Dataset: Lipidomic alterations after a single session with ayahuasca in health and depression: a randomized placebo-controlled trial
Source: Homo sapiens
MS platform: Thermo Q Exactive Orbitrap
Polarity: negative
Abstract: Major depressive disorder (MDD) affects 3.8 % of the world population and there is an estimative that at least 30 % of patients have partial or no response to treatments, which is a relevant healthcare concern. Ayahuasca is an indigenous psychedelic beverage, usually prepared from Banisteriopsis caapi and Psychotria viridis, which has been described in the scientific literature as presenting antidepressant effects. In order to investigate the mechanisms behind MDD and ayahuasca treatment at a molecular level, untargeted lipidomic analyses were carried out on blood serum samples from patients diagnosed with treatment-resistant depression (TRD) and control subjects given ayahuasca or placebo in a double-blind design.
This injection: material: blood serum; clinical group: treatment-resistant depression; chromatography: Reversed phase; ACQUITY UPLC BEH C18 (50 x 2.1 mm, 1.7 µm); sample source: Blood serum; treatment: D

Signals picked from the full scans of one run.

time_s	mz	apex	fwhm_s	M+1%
578	301.1654	1.5e5	6	-
578	378.9848	1.5e5	32	-
579	217.0130	3.7e5	16	-
579	217.0169	1.8e5	7	-
579	666.3180	1.7e5	9	-
579	532.9814	1.6e5	19	-
579	173.0818	1.5e5	8	-
579	248.0800	1.4e5	6	-
579	475.2546	1.3e5	14	-
579	141.0242	1.3e5	6	-
579	489.2698	1.1e5	12	-
579	445.2432	1.7e5	21	-
579	448.9963	1.3e5	12	-
579	149.0093	1.3e5	14	-
579	268.9013	1.2e5	5	-
580	614.9841	1.6e5	34	-
580	768.3150	1.4e5	16	-
580	715.2865	1.4e5	11	-
580	287.1138	1.3e5	12	-
580	299.1864	1.3e5	12	-
580	282.2519	9.7e4	5	-
581	178.0954	1.3e5	6	-
581	433.3172	1.1e5	5	-
581	457.9987	1.8e5	23	-
581	363.0425	1.6e5	5	-
581	159.1026	1.1e5	6	-
581	393.2674	1.1e5	6	-
581	255.1236	9.2e4	6	-
582	137.0273	4.1e5	4	-
582	259.1187	2.3e5	28	-
582	686.5684	2.3e5	40	-
582	459.2604	1.6e5	16	-
582	301.0774	1.5e5	6	-
582	375.1664	1.4e5	18	-
582	229.1079	1.3e5	16	-
582	227.0924	1.2e5	4	-
583	141.0113	2.8e5	18	-
583	217.0891	1.9e5	24	-
583	433.2083	1.1e5	6	-
584	204.0263	1.7e5	21	-
584	134.8651	1.6e5	7	-
584	659.5493	1.3e5	7	-
584	176.9810	1.3e5	5	-
584	311.2227	1.1e5	6	-
584	353.3424	3.3e5	36	-
584	203.0296	2.3e5	42	-
584	802.2637	1.9e5	5	-
584	239.1288	1.8e5	27	-
584	351.2204	1.7e5	9	-
584	393.1710	1.4e5	9	-
584	494.8991	1.2e5	8	-
584	301.9803	1.2e5	7	-
584	271.1914	1.2e5	10	-
585	217.0137	3.9e5	17	-
585	644.3572	1.8e5	4	-
586	235.9536	2.9e5	42	-
586	242.1762	2.1e5	26	-
586	684.5980	2.1e5	14	-
586	765.3409	1.6e5	9	-
586	687.5722	1.4e5	5	-
586	241.1808	1.4e5	9	-
586	341.2699	1.3e5	7	-
586	742.2980	1.1e5	5	-
586	330.9472	1.0e5	4	-
586	487.2907	1.0e5	6	-
586	197.9631	1.6e5	31	-
586	252.9786	1.5e5	28	-
586	259.1552	1.4e5	16	-
586	278.0008	1.4e5	9	-
586	229.0448	1.2e5	6	-
586	551.3631	9.5e4	5	-
587	224.9928	1.8e5	46	-
587	359.2078	1.3e5	12	-
587	116.9208	1.2e5	4	-
587	245.1031	1.2e5	4	-
588	141.0921	1.2e5	7	-
588	429.2126	1.2e5	6	-
589	248.0800	2.0e5	9	-
589	216.9889	1.7e5	12	-
589	225.1132	1.5e5	16	-
589	169.0169	1.2e5	14	-
589	221.9995	9.3e4	4	-
589	328.9589	1.8e5	42	-
589	182.9886	1.1e5	6	-
590	419.2288	1.2e5	5	-
590	669.2583	1.0e5	7	-
591	148.9701	1.8e5	20	-
591	733.5502	1.6e5	8	-
591	268.9015	1.3e5	11	-
591	516.9352	1.2e5	9	-
591	336.9518	9.9e4	6	-
592	512.3291	1.4e5	19	-
592	568.3534	2.0e5	31	-
592	199.1341	1.6e5	12	-
592	428.9151	1.5e5	19	-
593	490.2502	1.7e5	12	-
593	157.0505	1.5e5	12	-
593	545.0149	1.3e5	4	-
594	276.9314	1.4e5	27	-
594	361.1869	1.3e5	14	-
594	287.1500	1.3e5	6	-
594	779.5899	1.2e5	9	-
594	375.1662	1.2e5	6	-
594	141.0116	2.9e5	9	-
594	758.5783	2.7e5	4	-
594	301.0778	1.6e5	9	-
594	487.2905	1.4e5	6	-
594	392.9054	1.4e5	6	-
594	112.0015	1.1e5	19	-
595	467.2862	3.0e5	24	-
595	280.9742	2.2e5	21	-
595	331.1762	1.8e5	34	-
595	341.1961	1.7e5	25	-
595	287.9114	1.6e5	6	-
595	463.3283	1.6e5	6	-
596	202.0294	2.9e5	6	-
596	364.8892	1.7e5	9	-
596	123.9020	1.7e5	15	-
596	183.0047	1.5e5	19	-
596	661.3473	1.3e5	6	-
596	249.1496	1.0e5	5	-
597	267.2332	1.7e5	17	-
597	359.2076	1.4e5	6	-
597	347.1713	1.3e5	5	-
597	379.2520	2.1e5	12	-
597	271.2281	1.8e5	59	-
597	351.2208	1.7e5	12	-
597	239.1289	1.6e5	11	-
597	194.9887	1.6e5	17	-
597	215.1288	1.5e5	9	-
598	149.0094	1.7e5	11	-
598	854.5920	1.7e5	15	-
598	448.9969	1.4e5	9	-
598	453.3949	1.3e5	11	-
599	313.9310	3.4e5	52	-
599	125.0971	2.0e5	16	-
599	389.1817	1.6e5	26	-
599	445.2435	1.4e5	5	-
599	653.5834	2.8e5	12	-
599	802.2648	1.9e5	6	-
599	173.0818	1.6e5	4	-
599	445.2573	1.5e5	6	-
599	892.6078	1.4e5	5	-
599	169.0169	1.4e5	6	-
599	403.2339	1.3e5	4	-
600	202.9969	2.2e5	22	-
600	211.1339	1.7e5	45	-
600	664.3806	1.4e5	5	-
601	844.6071	1.5e5	5	-
601	173.0456	1.3e5	4	-
601	644.3569	1.1e5	7	-
602	431.0300	1.9e5	12	-
602	378.0590	1.4e5	10	-
602	550.5285	3.2e5	21	-
602	141.0109	2.8e5	8	-
602	156.9984	1.5e5	32	-
603	285.1346	1.7e5	4	-
603	123.9019	1.4e5	7	-
603	221.9993	1.2e5	6	-
604	137.0274	4.9e5	22	-
604	101.0608	1.7e5	38	-
604	375.1659	1.7e5	4	-
604	457.9987	1.5e5	9	-
604	346.8783	1.4e5	6	-
604	465.2798	3.3e5	9	-
604	421.2999	1.7e5	6	-
604	407.2828	1.5e5	9	-
604	327.1453	1.5e5	9	-
605	648.3245	3.2e5	6	47
605	403.1971	1.7e5	22	-
605	257.0518	1.5e5	5	-
606	373.1868	3.8e5	14	-
606	283.1915	2.1e5	11	-
606	431.2284	2.0e5	32	-
606	317.1968	2.0e5	9	-
606	471.2803	1.7e5	3	-
607	595.2762	2.9e5	7	-
607	389.1818	2.5e5	4	-
607	301.1292	2.3e5	7	-
607	644.3574	2.3e5	12	-
607	415.1978	1.7e5	11	-
607	445.2437	1.5e5	9	-
607	380.0327	4.4e5	61	-
607	621.3028	4.2e5	10	-
607	473.2818	2.4e5	9	-
607	285.2074	2.2e5	11	-
607	715.2856	2.1e5	14	-
607	168.0197	2.0e5	20	-
607	574.9650	1.7e5	9	-
608	641.2618	5.4e5	5	38
608	287.0446	3.3e5	30	-
608	531.2838	2.7e5	5	-
608	259.1189	2.3e5	15	-
608	665.5832	2.1e5	4	-
608	241.1445	2.0e5	26	-
608	371.1709	1.9e5	12	-
608	157.0505	1.7e5	12	-
608	267.2330	1.6e5	6	-
608	113.0608	1.5e5	17	-
608	469.3117	1.4e5	16	-
609	621.5820	3.5e5	21	-
609	301.1658	2.6e5	16	-
609	359.2077	2.1e5	13	-
609	509.3157	2.1e5	23	-
609	363.0425	2.0e5	14	-
609	213.0154	1.9e5	25	-
609	224.9929	1.7e5	9	-
609	200.1737	1.7e5	9	-
609	391.3055	1.6e5	6	-
609	409.4051	4.0e5	28	-
609	681.3026	3.4e5	6	-
609	828.2825	3.4e5	23	76
609	228.2049	3.1e5	44	-
609	227.1653	2.4e5	9	-
609	357.1919	2.4e5	17	-
609	766.3424	2.4e5	20	-
609	377.0038	2.2e5	11	-
609	327.2539	2.1e5	27	-
609	423.2604	1.9e5	11	-
609	229.1079	1.8e5	11	-
609	646.3295	1.7e5	3	-
609	276.9313	1.7e5	6	-
610	449.0982	3.3e5	21	-
610	437.2762	3.1e5	35	-
610	141.0110	3.1e5	10	-
610	762.5992	2.9e5	11	-
610	431.0300	2.7e5	13	-
610	820.3136	2.5e5	4	-
610	879.2792	2.3e5	10	-
610	391.3158	2.2e5	6	-
610	634.3285	2.0e5	6	-
611	561.3258	5.6e5	9	-
611	744.2947	2.4e5	9	-
611	151.0399	2.3e5	13	-
611	713.3006	2.3e5	5	-
611	300.2626	2.2e5	28	-
611	662.5288	2.2e5	8	-
611	490.2507	2.1e5	7	-
611	331.1763	1.9e5	18	-
611	245.1030	1.9e5	13	-
611	433.2083	1.9e5	7	-
611	305.1606	1.6e5	16	-
611	779.5905	1.6e5	4	-
611	209.9342	1.6e5	9	-
611	294.1792	1.5e5	7	-
611	453.3950	1.3e5	6	-
612	137.0274	5.5e5	9	-
612	269.2123	3.2e5	42	-
612	387.2026	2.6e5	26	-
612	734.5687	2.5e5	10	-
612	486.3099	2.2e5	24	-
612	407.2652	2.2e5	4	-
612	475.2548	1.8e5	5	-
612	345.1555	2.5e5	25	-
612	354.0137	2.2e5	31	-
612	487.2903	1.9e5	9	-
613	355.0106	4.4e5	25	-
613	217.0138	3.6e5	12	-
613	301.0775	2.1e5	15	-
613	350.8502	1.5e5	4	-
614	501.4164	3.5e5	4	-
614	465.4308	3.2e5	24	-
614	257.1031	2.3e5	22	-
614	418.9547	2.0e5	10	-
614	116.9285	2.3e5	15	-
614	457.9988	2.2e5	5	-
616	318.0366	3.7e5	31	-
616	314.9805	3.4e5	26	-
616	168.0196	3.3e5	11	-
616	150.0018	2.8e5	11	-
616	551.3628	2.6e5	14	-
616	271.1189	2.5e5	27	-
616	562.2889	2.5e5	26	-
616	173.0454	2.2e5	5	-
617	141.0112	3.4e5	19	-
617	368.3616	2.4e5	13	-
617	693.3367	1.6e5	5	-
617	257.1396	3.4e5	12	-
617	169.9287	3.3e5	14	-
617	403.1971	2.9e5	8	-
617	253.2173	2.5e5	39	-
617	597.2176	2.1e5	10	-
617	483.0018	1.6e5	4	-
618	137.0274	5.9e5	5	-
618	465.2798	5.3e5	13	-
618	213.0257	4.2e5	107	-
618	490.8193	3.2e5	8	-
618	357.1919	3.0e5	11	-
618	306.0264	2.4e5	6	-
618	371.1709	2.1e5	6	-
618	287.9114	2.0e5	5	-
618	445.2432	1.8e5	6	-
618	537.0131	1.7e5	8	-
619	288.9091	5.8e5	42	-
619	141.0225	3.8e5	27	-
619	749.3305	3.4e5	14	-
619	352.8471	2.7e5	4	-
619	157.0506	2.6e5	12	-
619	825.3076	2.4e5	23	-
619	415.2337	2.6e5	20	-
619	925.6290	2.3e5	9	-
619	229.1079	2.1e5	5	-
619	334.9386	2.1e5	7	-
620	423.4210	5.0e5	13	-
620	389.0766	4.2e5	40	-
620	837.3266	2.8e5	11	-
620	437.0256	2.8e5	19	-
620	316.9244	2.8e5	8	-
620	216.9175	2.5e5	33	-
620	297.0080	1.8e5	6	-
620	389.2903	1.7e5	9	-
621	697.3270	3.5e5	30	-
621	473.2817	3.0e5	4	-
621	216.9885	3.0e5	7	-
621	632.8431	2.2e5	9	-
622	200.9451	3.2e5	32	-
622	510.9185	2.9e5	19	-
622	393.2676	2.9e5	12	-
622	556.8568	2.9e5	5	-
622	146.0247	2.5e5	8	-
622	475.2545	2.4e5	8	-
622	113.0608	2.4e5	6	-
622	283.1915	2.3e5	9	-
622	619.3502	2.2e5	11	-
622	217.0137	4.4e5	14	-
622	338.9136	3.3e5	5	-
622	330.9470	2.7e5	14	-
622	397.9311	2.6e5	11	-
622	459.2606	2.0e5	6	-
623	973.7831	3.8e5	5	-
623	563.2836	3.2e5	24	-
623	268.9016	3.0e5	15	-
623	264.1605	2.8e5	6	-
623	512.8553	2.7e5	4	-
623	686.5687	2.6e5	16	-
623	259.1551	2.5e5	13	-
623	538.3918	2.3e5	6	-
623	468.8365	2.1e5	16	-
623	178.9430	1.9e5	6	-
623	301.1658	1.8e5	7	-
623	276.9587	1.7e5	9	-
624	733.5660	5.1e5	24	-
624	174.9924	2.4e5	11	-
624	537.2918	2.2e5	4	-
624	369.3009	3.1e5	24	-
624	644.3568	2.5e5	8	-
624	271.2282	2.3e5	5	-
624	331.1761	2.2e5	8	-
625	474.8537	5.8e5	38	-
625	769.3158	5.6e5	8	50
625	711.3422	4.7e5	23	-
625	471.2817	4.1e5	12	-
625	695.6306	3.9e5	6	-
625	597.2173	3.6e5	13	-
625	675.3478	2.6e5	6	-
625	464.0157	2.3e5	14	-
625	407.2654	1.8e5	6	-
626	238.9895	5.3e5	30	-
626	819.3131	5.1e5	8	54
626	141.0111	4.3e5	19	-
626	804.2629	3.9e5	12	-
626	435.8607	3.6e5	17	-
626	661.6141	3.1e5	5	-
627	187.0098	5.6e5	113	-
627	315.9274	4.9e5	33	-
627	766.3422	4.5e5	8	-
627	526.3310	4.2e5	14	-
627	407.2825	4.2e5	16	-
627	547.2609	3.5e5	17	-
627	375.2936	3.5e5	39	-
627	572.8225	3.5e5	11	-
627	457.9989	3.4e5	10	-
627	209.0043	3.2e5	42	-
627	345.1554	3.0e5	7	-
627	376.8914	2.9e5	14	-
627	209.9341	2.7e5	18	-
627	325.3112	2.6e5	6	-
627	360.0170	2.2e5	3	-
627	445.2433	2.1e5	6	-
627	311.9017	5.3e5	33	-
627	520.2418	5.1e5	32	-
627	950.6097	2.8e5	9	-
627	483.0018	2.6e5	7	-
628	252.9785	2.4e5	8	-
628	759.5656	2.2e5	9	-
628	354.9079	2.2e5	6	-
628	625.2338	2.1e5	4	-
628	465.5744	2.1e5	13	-
629	216.9919	5.4e5	73	-
629	643.3554	5.2e5	34	-
629	659.3710	5.1e5	15	-
629	765.3409	4.7e5	20	-
629	256.9459	4.5e5	32	-
629	284.0303	4.2e5	46	-
629	491.2457	3.6e5	38	-
629	719.6556	3.2e5	6	-
629	442.9800	3.1e5	20	-
629	285.0262	3.1e5	25	-
629	364.8891	3.0e5	24	-
629	156.9985	2.7e5	25	-
